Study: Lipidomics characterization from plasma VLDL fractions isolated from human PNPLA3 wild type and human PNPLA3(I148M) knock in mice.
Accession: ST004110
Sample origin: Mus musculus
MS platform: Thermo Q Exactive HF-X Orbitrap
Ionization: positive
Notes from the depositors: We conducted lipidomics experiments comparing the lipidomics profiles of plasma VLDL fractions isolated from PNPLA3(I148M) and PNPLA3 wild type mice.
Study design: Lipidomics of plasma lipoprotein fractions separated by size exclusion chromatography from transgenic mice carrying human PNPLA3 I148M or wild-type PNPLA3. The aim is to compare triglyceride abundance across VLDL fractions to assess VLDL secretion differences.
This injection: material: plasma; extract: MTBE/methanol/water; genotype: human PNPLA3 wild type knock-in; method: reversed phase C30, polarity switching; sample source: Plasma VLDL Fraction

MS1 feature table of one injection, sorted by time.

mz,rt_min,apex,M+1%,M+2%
893.7433,19.69,8.0e5,-,-
897.6954,19.69,4.1e5,57,-
561.5724,19.69,3.4e5,-,-
816.7089,19.69,2.7e5,-,-
287.1466,19.69,2.0e5,-,-
917.7434,19.69,1.9e5,-,-
542.4269,19.69,1.8e5,-,-
372.2803,19.69,1.8e5,-,-
381.1496,19.69,1.7e5,-,-
244.1405,19.69,1.6e5,-,-
351.3299,19.70,2.0e5,-,-
378.3210,19.70,1.7e5,-,-
293.2087,19.70,1.6e5,-,-
279.1442,19.70,1.6e5,-,-
323.1827,19.70,1.5e5,-,-
647.6278,19.70,1.5e5,-,-
414.2698,19.72,1.5e5,-,-
210.0986,19.73,1.5e5,-,-
210.1795,19.75,1.8e5,-,-
751.6329,19.75,1.6e5,-,-
817.7134,19.76,1.7e5,-,-
409.1984,19.78,1.8e5,-,-
989.7934,19.79,6.2e5,-,-
443.1831,19.79,3.6e5,-,-
395.3544,19.79,3.2e5,-,-
254.1610,19.79,2.1e5,-,-
309.2034,19.79,1.8e5,-,-
791.6917,19.79,1.7e5,-,-
222.1348,19.79,1.5e5,-,-
989.7013,19.82,5.4e5,74,27
242.1868,19.82,2.4e5,-,-
562.5757,19.82,1.6e5,-,-
725.6885,19.82,1.6e5,-,-
271.1764,19.82,1.5e5,-,-
999.7415,19.85,1.7e5,-,-
265.1326,19.85,1.6e5,-,-
659.6047,19.88,2.1e5,-,-
243.1564,19.89,2.6e5,-,-
874.6985,19.89,2.6e5,-,-
766.7176,19.89,1.8e5,-,-
939.6846,19.89,1.6e5,-,-
921.7646,19.91,3.8e5,-,-
990.7965,19.91,3.7e5,41,-
219.1450,19.91,2.5e5,-,-
212.1587,19.91,2.4e5,-,-
898.6987,19.91,2.1e5,-,-
311.2557,19.91,1.8e5,-,-
323.1826,19.91,1.7e5,-,-
847.6793,19.91,1.5e5,-,-
308.2432,19.92,1.9e5,-,-
947.7108,19.94,2.2e5,-,-
483.2721,19.94,2.1e5,-,-
942.7552,19.95,7.7e5,74,-
277.1283,19.95,3.7e5,-,-
770.6905,19.95,2.3e5,-,-
213.1710,19.95,1.7e5,-,-
381.3404,19.95,1.6e5,-,-
384.3472,19.97,1.6e5,-,-
239.1271,19.98,3.5e5,-,-
240.1453,19.98,2.1e5,-,-
339.1775,19.98,2.0e5,-,-
337.2344,19.98,2.0e5,-,-
320.2559,19.98,1.9e5,-,-
1020.8010,19.99,4.4e5,63,-
376.3186,19.99,4.2e5,-,-
230.1238,19.99,3.8e5,-,-
987.8149,19.99,2.8e5,-,-
1012.8142,19.99,2.6e5,-,-
867.7270,19.99,1.9e5,-,-
297.1671,19.99,1.9e5,-,-
453.3982,19.99,1.6e5,-,-
281.2335,19.99,1.6e5,-,-
965.7004,20.01,6.1e5,76,38
236.1949,20.01,2.3e5,-,-
236.4382,20.01,2.1e5,-,-
313.9962,20.01,1.9e5,-,-
212.1758,20.01,1.8e5,-,-
1001.8019,20.01,1.5e5,-,-
261.1962,20.01,1.5e5,-,-
251.1252,20.02,1.7e5,-,-
761.6742,20.02,1.6e5,-,-
211.1329,20.04,6.0e5,-,-
562.5755,20.04,1.6e5,-,-
430.3643,20.04,1.5e5,-,-
409.1983,20.05,1.7e5,-,-
231.1200,20.05,1.6e5,-,-
551.2409,20.07,1.9e5,-,-
270.1425,20.07,1.8e5,-,-
409.3121,20.10,3.2e5,-,-
665.5991,20.10,2.3e5,-,-
263.1866,20.10,1.6e5,-,-
965.7923,20.11,5.0e5,61,-
1065.8257,20.11,4.8e5,72,-
939.7781,20.11,2.5e5,-,-
221.1012,20.11,2.0e5,-,-
873.6952,20.13,6.0e5,63,-
923.7111,20.13,4.7e5,-,-
283.1758,20.13,3.5e5,-,-
295.1877,20.13,2.4e5,-,-
279.1440,20.13,1.5e5,-,-
842.7241,20.14,6.8e5,74,-
973.7269,20.14,5.4e5,65,-
453.3254,20.14,2.1e5,-,-
989.7947,20.14,1.7e5,-,-
286.2376,20.14,1.6e5,-,-
740.5777,20.14,1.6e5,-,-
407.3349,20.14,1.5e5,-,-
590.6070,20.14,1.5e5,-,-
267.1568,20.16,2.2e5,-,-
210.1602,20.16,1.9e5,-,-
672.5262,20.16,1.5e5,-,-
717.6142,20.17,2.1e5,-,-
307.2490,20.17,2.1e5,-,-
255.1450,20.17,1.6e5,-,-
269.1606,20.18,2.2e5,-,-
469.3933,20.18,2.1e5,-,-
856.7391,20.18,2.1e5,-,-
751.6328,20.18,1.7e5,-,-
244.1405,20.18,1.6e5,-,-
285.1308,20.20,7.4e5,-,-
823.6795,20.20,3.3e5,59,-
339.1392,20.20,2.7e5,-,-
942.7036,20.20,2.2e5,-,-
882.7553,20.20,2.0e5,-,-
202.1438,20.20,1.7e5,-,-
338.1080,20.20,1.5e5,-,-
932.7710,20.21,5.4e5,82,-
906.7554,20.21,4.8e5,59,-
214.1802,20.21,1.8e5,-,-
295.2128,20.21,1.7e5,-,-
337.1604,20.21,1.5e5,-,-
792.7084,20.23,6.1e5,55,-
381.1495,20.23,2.1e5,-,-
248.1868,20.23,1.9e5,-,-
240.1706,20.23,1.9e5,-,-
452.3582,20.23,1.5e5,-,-
517.2565,20.24,4.0e5,-,-
252.1810,20.24,1.8e5,-,-
313.1982,20.24,1.8e5,-,-
850.6982,20.27,3.6e5,-,-
619.5965,20.27,3.0e5,-,-
477.4781,20.27,1.7e5,-,-
277.2020,20.27,1.6e5,-,-
915.7776,20.29,3.4e5,64,-
242.6912,20.30,2.1e5,-,-
705.5908,20.30,1.8e5,-,-
323.1825,20.30,1.6e5,-,-
880.7185,20.32,4.8e5,63,-
991.7171,20.32,3.1e5,67,-
315.1775,20.32,2.8e5,-,-
313.1168,20.32,2.5e5,-,-
210.1602,20.32,1.9e5,-,-
254.1611,20.32,1.7e5,-,-
291.2538,20.32,1.6e5,-,-
258.1562,20.32,1.6e5,-,-
281.2333,20.32,1.5e5,-,-
997.8028,20.33,8.2e5,-,-
231.1351,20.33,2.0e5,-,-
915.6847,20.33,1.9e5,-,-
243.1815,20.33,1.7e5,-,-
311.1446,20.33,1.6e5,-,-
949.7263,20.34,6.4e5,72,-
1015.8109,20.34,3.7e5,69,-
323.1453,20.34,2.3e5,-,-
765.7195,20.34,1.8e5,-,-
246.1203,20.36,1.6e5,-,-
917.6993,20.37,3.0e5,46,-
766.7184,20.37,2.0e5,-,-
496.3848,20.37,1.5e5,-,-
337.2345,20.39,1.8e5,-,-
221.1012,20.39,1.7e5,-,-
849.6947,20.40,5.9e5,-,-
882.7558,20.40,4.0e5,68,-
239.0802,20.40,2.6e5,-,-
409.1981,20.40,2.2e5,-,-
219.0859,20.40,1.9e5,-,-
209.1649,20.40,1.5e5,-,-
283.2244,20.42,3.0e5,-,-
407.3346,20.42,1.7e5,-,-
271.1764,20.42,1.7e5,-,-
269.0646,20.43,3.0e5,-,-
338.2174,20.43,2.4e5,-,-
762.6040,20.43,2.2e5,-,-
263.1493,20.43,1.8e5,-,-
868.7397,20.45,8.4e5,62,-
725.6882,20.45,2.3e5,-,-
430.3645,20.45,2.0e5,-,-
240.1455,20.45,1.9e5,-,-
226.1299,20.45,1.7e5,-,-
743.6779,20.45,1.7e5,-,-
221.1759,20.46,2.2e5,-,-
323.1824,20.46,2.1e5,-,-
272.9697,20.46,2.1e5,-,-
313.1619,20.46,2.0e5,-,-
381.1495,20.46,2.0e5,-,-
713.6563,20.46,1.9e5,-,-
249.1707,20.48,2.8e5,-,-
212.1494,20.48,2.8e5,-,-
645.6663,20.48,2.7e5,-,-
295.2129,20.48,2.3e5,-,-
255.1451,20.48,2.0e5,-,-
320.2558,20.48,1.9e5,-,-
365.1922,20.48,1.9e5,-,-
908.7716,20.49,9.0e5,62,-
967.7164,20.49,6.4e5,72,-
273.1670,20.49,6.3e5,-,-
236.6912,20.49,5.5e5,-,-
963.8145,20.49,5.3e5,60,-
1022.8167,20.49,5.2e5,95,-
1014.8299,20.49,4.7e5,-,-
236.6988,20.49,4.7e5,-,-
236.9420,20.49,4.2e5,-,-
931.9172,20.49,3.8e5,-,-
215.0791,20.49,3.8e5,-,-
231.1451,20.49,3.4e5,-,-
875.7566,20.49,3.3e5,80,-
300.2017,20.49,3.1e5,-,-
1002.8154,20.49,2.8e5,-,-
785.6885,20.49,2.8e5,-,-
236.9492,20.49,2.8e5,-,-
224.8815,20.49,2.6e5,-,-
1000.8173,20.49,2.6e5,-,-
661.6615,20.49,2.6e5,-,-
455.3775,20.49,2.5e5,-,-
213.0869,20.49,2.3e5,-,-
1103.8989,20.49,2.3e5,-,-
287.1466,20.49,2.3e5,-,-
542.4269,20.49,2.1e5,-,-
327.1777,20.49,2.0e5,-,-
384.3471,20.49,1.9e5,-,-
215.1754,20.49,1.8e5,-,-
331.2092,20.49,1.7e5,-,-
340.3322,20.49,1.6e5,-,-
937.7987,20.49,1.6e5,-,-
667.6624,20.49,1.6e5,-,-
217.1201,20.49,1.5e5,-,-
968.9168,20.50,8.9e5,51,-
230.1874,20.50,6.4e5,-,-
230.1948,20.50,4.6e5,-,-
988.8137,20.50,4.5e5,75,-
987.8121,20.50,4.3e5,-,-
230.4383,20.50,4.3e5,-,-
700.6072,20.50,4.1e5,-,-
230.4455,20.50,3.4e5,-,-
214.1299,20.50,3.2e5,-,-
272.1549,20.50,3.1e5,-,-
976.8030,20.50,2.9e5,-,-
512.3013,20.50,2.8e5,-,-
1077.8811,20.50,2.8e5,-,-
617.6349,20.50,2.7e5,-,-
891.6856,20.50,2.6e5,-,-
432.2806,20.50,2.4e5,-,-
226.0992,20.50,2.3e5,-,-
952.8881,20.50,2.1e5,-,-
217.6845,20.50,2.1e5,-,-
212.1758,20.50,1.7e5,-,-
832.7402,20.52,6.0e5,59,-
747.5236,20.52,5.6e5,-,-
806.7238,20.52,3.3e5,-,-
282.1175,20.52,1.9e5,-,-
341.1935,20.52,1.9e5,-,-
311.1827,20.52,1.8e5,-,-
791.6900,20.52,1.7e5,-,-
941.7030,20.53,7.2e5,58,-
668.6178,20.53,2.5e5,-,-
255.2179,20.53,2.4e5,-,-
510.4041,20.53,2.1e5,-,-
761.6729,20.53,2.0e5,-,-
406.3292,20.55,3.5e5,-,-
237.1336,20.55,2.6e5,-,-
293.2699,20.55,2.4e5,-,-
275.1237,20.56,4.9e5,-,-
227.1002,20.56,3.3e5,-,-
392.3135,20.56,3.2e5,-,-
973.8656,20.56,2.7e5,83,-
339.1392,20.56,2.6e5,-,-
563.5341,20.56,2.0e5,-,-
294.1551,20.56,2.0e5,-,-
371.2769,20.58,9.0e5,-,-
759.6734,20.58,2.7e5,-,-
255.0750,20.58,2.6e5,-,-
241.0957,20.58,2.6e5,-,-
437.1935,20.58,2.0e5,-,-
356.2852,20.58,1.7e5,-,-
863.7106,20.59,2.6e5,53,-
230.2479,20.59,1.6e5,-,-
889.7259,20.59,1.5e5,-,-
589.6035,20.61,3.4e5,-,-
978.7608,20.61,2.3e5,-,-
240.1706,20.61,2.0e5,-,-
766.7188,20.61,1.8e5,-,-
254.1612,20.61,1.6e5,-,-
309.1306,20.61,1.6e5,-,-
286.2376,20.61,1.6e5,-,-
213.1711,20.61,1.5e5,-,-
250.1778,20.62,8.3e5,-,-
213.1097,20.62,3.8e5,-,-
551.2409,20.62,2.5e5,-,-
212.1758,20.62,2.1e5,-,-
268.1021,20.65,2.5e5,-,-
943.7174,20.66,4.8e5,80,-
221.1398,20.66,4.6e5,-,-
230.6914,20.66,3.6e5,-,-
230.6987,20.66,2.5e5,-,-
230.9423,20.66,2.4e5,-,-
990.8264,20.66,2.3e5,-,-
329.1934,20.66,2.1e5,-,-
1079.8947,20.66,2.0e5,-,-
283.1874,20.66,1.6e5,-,-
477.4785,20.66,1.5e5,-,-
908.7710,20.68,7.9e5,83,-
934.7875,20.68,7.5e5,70,-
213.0868,20.68,2.6e5,-,-
249.1555,20.68,2.6e5,-,-
301.1621,20.68,2.5e5,-,-
265.1657,20.68,2.4e5,-,-
978.8148,20.68,2.2e5,-,-
979.8151,20.68,2.2e5,-,-
420.3320,20.68,1.8e5,-,-
230.9491,20.68,1.7e5,-,-
794.7229,20.69,7.8e5,49,-
917.7005,20.69,5.6e5,56,-
310.2351,20.69,5.3e5,-,-
224.1876,20.69,3.9e5,-,-
952.7991,20.69,3.7e5,-,-
964.8158,20.69,3.2e5,-,-
224.1945,20.69,3.1e5,-,-
963.8132,20.69,2.9e5,-,-
224.4386,20.69,2.8e5,-,-
240.1453,20.69,2.4e5,-,-
469.3930,20.69,2.1e5,-,-
266.1967,20.69,2.0e5,-,-
313.1167,20.69,1.9e5,-,-
340.3322,20.69,1.8e5,-,-
224.4451,20.69,1.8e5,-,-
239.1044,20.69,1.6e5,-,-
226.9515,20.71,3.2e5,-,-
882.7547,20.72,3.9e5,-,-
279.1815,20.72,2.3e5,-,-
679.6352,20.72,2.3e5,-,-
311.1829,20.72,2.1e5,-,-
301.1261,20.72,1.6e5,-,-
233.0788,20.74,3.4e5,-,-
768.7091,20.74,2.9e5,-,-
996.8009,20.74,2.6e5,82,-
293.2698,20.74,2.4e5,-,-
770.6902,20.74,1.9e5,-,-
483.2719,20.74,1.9e5,-,-
791.6885,20.74,1.9e5,-,-
533.5411,20.74,1.8e5,-,-
284.2948,20.74,1.5e5,-,-
960.8023,20.75,2.6e5,-,-
309.2033,20.75,1.7e5,-,-
240.1530,20.75,1.7e5,-,-
406.2929,20.75,1.6e5,-,-
739.6071,20.77,6.7e5,-,-
211.6842,20.77,2.6e5,-,-
665.5994,20.77,2.4e5,-,-
573.4884,20.77,2.1e5,-,-
261.2425,20.77,1.9e5,-,-
369.3515,20.78,9.0e5,-,-
825.6950,20.78,5.4e5,52,-
223.1174,20.78,3.2e5,-,-
255.1451,20.78,1.8e5,-,-
867.6855,20.80,4.1e5,57,-
891.7770,20.80,3.1e5,-,-
308.2432,20.80,2.7e5,-,-
717.6143,20.80,2.5e5,-,-
290.2338,20.80,2.5e5,-,-
647.6274,20.81,2.8e5,-,-
256.1756,20.81,2.8e5,-,-
209.1537,20.81,2.5e5,-,-
390.2980,20.81,2.5e5,-,-
211.6902,20.81,2.3e5,-,-
280.1760,20.81,2.2e5,-,-
689.6926,20.81,2.1e5,-,-
263.1866,20.81,1.8e5,-,-
341.1119,20.81,1.8e5,-,-
941.8247,20.82,8.2e5,42,-
224.6914,20.82,8.0e5,-,-
919.7156,20.82,7.8e5,56,-
966.8287,20.82,7.3e5,-,-
224.6984,20.82,5.5e5,-,-
965.8283,20.82,5.1e5,-,-
224.9423,20.82,4.6e5,-,-
224.8827,20.82,3.9e5,-,-
601.5190,20.82,3.8e5,-,-
955.8170,20.82,3.4e5,-,-
725.6880,20.82,3.2e5,-,-
224.9489,20.82,3.1e5,-,-
388.2543,20.82,2.2e5,-,-
248.1242,20.82,2.1e5,-,-
266.1476,20.82,2.0e5,-,-
325.1982,20.82,2.0e5,-,-
321.2640,20.82,2.0e5,-,-
438.2276,20.82,1.8e5,-,-
217.1216,20.82,1.7e5,-,-
1055.8958,20.84,3.5e5,-,-
954.8140,20.84,3.1e5,-,-
202.1381,20.84,2.3e5,-,-
